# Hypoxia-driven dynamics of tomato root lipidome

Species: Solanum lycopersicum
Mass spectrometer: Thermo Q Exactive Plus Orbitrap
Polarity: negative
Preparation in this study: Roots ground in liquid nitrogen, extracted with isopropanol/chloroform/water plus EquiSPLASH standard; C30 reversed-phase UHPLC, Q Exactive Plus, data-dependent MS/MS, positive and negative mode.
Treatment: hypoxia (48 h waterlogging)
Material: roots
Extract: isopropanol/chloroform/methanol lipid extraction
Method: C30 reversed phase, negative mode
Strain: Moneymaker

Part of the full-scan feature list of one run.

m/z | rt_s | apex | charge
359.1536 | 137 | 6.3e4 | -
450.2626 | 137 | 5.7e4 | -
666.0598 | 139 | 1.1e5 | -
433.1810 | 141 | 1.2e5 | -
373.1689 | 141 | 1.2e5 | -
115.8788 | 142 | 1.4e5 | -
250.1447 | 144 | 3.8e5 | 1
438.2626 | 144 | 2.8e5 | 1
190.9204 | 144 | 1.8e5 | -
144.9164 | 144 | 1.2e5 | -
163.8963 | 144 | 1.1e5 | -
116.9236 | 144 | 8.4e4 | -
112.9879 | 144 | 8.4e4 | -
174.9254 | 144 | 7.0e4 | -
497.1792 | 144 | 6.2e4 | -
145.9255 | 145 | 2.3e5 | -
257.9084 | 145 | 2.0e5 | -
144.8652 | 145 | 1.0e5 | -
197.8558 | 145 | 9.7e4 | -
116.8861 | 145 | 7.1e4 | -
571.2886 | 147 | 1.2e5 | 1
388.2705 | 147 | 5.1e4 | -
129.9351 | 150 | 6.7e4 | -
115.9601 | 152 | 1.5e5 | -
144.9793 | 152 | 9.5e4 | -
303.1999 | 152 | 5.0e4 | -
383.1865 | 153 | 3.7e5 | -
269.2123 | 158 | 2.0e5 | 1
115.9231 | 158 | 1.6e5 | -
244.8485 | 158 | 1.3e5 | -
116.9236 | 158 | 1.0e5 | -
433.2359 | 158 | 9.7e4 | -
195.9304 | 158 | 5.4e4 | -
115.8792 | 160 | 1.4e5 | -
213.9180 | 160 | 8.5e4 | -
578.3463 | 160 | 7.7e4 | -
193.9308 | 160 | 7.1e4 | -
131.9144 | 161 | 3.5e5 | -
418.8762 | 161 | 9.0e4 | 1
158.9675 | 161 | 5.6e4 | -
344.0932 | 164 | 2.0e5 | 1
353.2123 | 164 | 8.4e4 | -
144.8670 | 166 | 6.9e4 | -
147.9200 | 171 | 2.7e5 | -
483.2727 | 171 | 2.0e5 | 1
337.2056 | 171 | 1.7e5 | 1
113.0230 | 171 | 1.5e5 | -
299.0956 | 172 | 1.6e5 | -
144.9168 | 174 | 1.1e5 | -
112.9977 | 176 | 6.5e4 | -
328.0984 | 176 | 4.9e4 | -
667.0624 | 177 | 5.5e4 | -
585.3043 | 179 | 6.2e4 | -
148.9379 | 182 | 1.3e5 | -
171.9307 | 182 | 5.2e4 | -
699.3807 | 184 | 1.4e5 | 1
241.9133 | 184 | 1.0e5 | -
480.3089 | 185 | 5.4e4 | -
566.3462 | 187 | 2.7e5 | 1
401.2002 | 187 | 6.9e4 | 1
158.8920 | 187 | 5.5e4 | -
100.9245 | 188 | 4.2e5 | -
130.9277 | 188 | 3.7e5 | -
116.9237 | 188 | 9.4e4 | -
261.9140 | 188 | 7.4e4 | -
513.3321 | 188 | 6.5e4 | -
115.9151 | 190 | 1.5e5 | -
112.9977 | 191 | 5.5e4 | -
399.1268 | 193 | 2.4e5 | -
381.2316 | 193 | 1.2e5 | -
158.9681 | 193 | 7.0e4 | -
300.2050 | 193 | 6.4e4 | -
158.9089 | 195 | 6.3e4 | -
629.1267 | 195 | 5.8e4 | 1
144.9163 | 196 | 1.1e5 | -
257.2121 | 196 | 9.7e4 | -
158.9815 | 196 | 6.7e4 | -
158.9674 | 198 | 7.8e4 | -
432.2965 | 198 | 7.1e4 | -
159.0393 | 198 | 6.5e4 | -
428.1296 | 199 | 1.0e5 | 1
112.9883 | 199 | 9.8e4 | -
558.1016 | 199 | 7.0e4 | 1
100.9245 | 201 | 3.9e5 | -
572.3839 | 201 | 2.2e5 | -
299.2016 | 201 | 2.1e5 | -
345.2071 | 201 | 1.1e5 | -
112.9799 | 201 | 1.0e5 | -
497.2887 | 201 | 8.4e4 | -
447.1322 | 201 | 6.3e4 | -
158.9799 | 201 | 5.2e4 | -
473.2824 | 203 | 2.7e5 | 1
115.9153 | 203 | 1.4e5 | -
158.9103 | 203 | 6.5e4 | -
400.1301 | 203 | 5.9e4 | -
597.1888 | 203 | 5.6e4 | -
147.9200 | 207 | 2.5e5 | -
115.9236 | 207 | 1.4e5 | -
358.1091 | 207 | 4.9e4 | -
484.3314 | 209 | 3.6e5 | -
